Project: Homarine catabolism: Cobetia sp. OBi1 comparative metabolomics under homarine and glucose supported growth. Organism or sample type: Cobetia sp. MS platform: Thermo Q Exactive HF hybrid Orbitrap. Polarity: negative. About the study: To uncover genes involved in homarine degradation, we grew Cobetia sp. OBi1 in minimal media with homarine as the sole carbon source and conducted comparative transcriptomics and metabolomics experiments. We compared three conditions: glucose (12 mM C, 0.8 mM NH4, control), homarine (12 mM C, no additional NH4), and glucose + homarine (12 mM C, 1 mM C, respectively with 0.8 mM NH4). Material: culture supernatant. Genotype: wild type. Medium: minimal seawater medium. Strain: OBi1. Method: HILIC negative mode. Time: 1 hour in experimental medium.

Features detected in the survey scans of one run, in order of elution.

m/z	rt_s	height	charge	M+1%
166.965	862	8.6e4	-	-
139.051	862	7.0e4	-	-
164.046	863	7.0e4	-	-
110.035	864	2.2e5	-	-
186.078	864	2.1e5	-	-
149.046	864	1.6e5	-	-
110.043	864	8.8e4	-	-
119.024	864	8.2e4	-	-
146.035	865	8.6e4	-	-
237.125	865	1.1e5	-	-
166.957	865	6.5e4	-	-
94.994	865	5.6e4	-	-
122.035	867	1.9e5	-	-
257.926	868	6.3e4	-	-
140.965	868	5.5e4	-	-
200.986	869	3.1e5	-	-
61.001	869	1.8e5	-	-
108.019	869	1.8e5	-	-
148.051	870	4.5e5	-	-
138.030	870	8.3e4	-	-
159.011	870	5.2e4	-	-
189.040	871	8.3e4	-	-
61.036	871	8.0e4	-	-
473.284	872	7.5e4	-	-
339.201	872	6.1e4	-	-
186.933	872	5.6e4	-	-
337.908	875	5.2e4	-	-
144.975	876	5.2e4	-	-
172.007	877	6.0e4	-	-
138.987	878	5.9e4	-	-
138.940	878	5.6e4	-	-
235.122	879	9.0e4	-	-
128.035	879	6.1e4	-	-
164.083	880	5.5e4	-	-
175.024	881	1.3e5	-	-
212.133	881	6.4e4	-	-
118.040	882	3.2e5	-	-
90.009	882	1.8e5	-	-
119.024	882	8.6e4	-	-
183.067	882	7.0e4	-	-
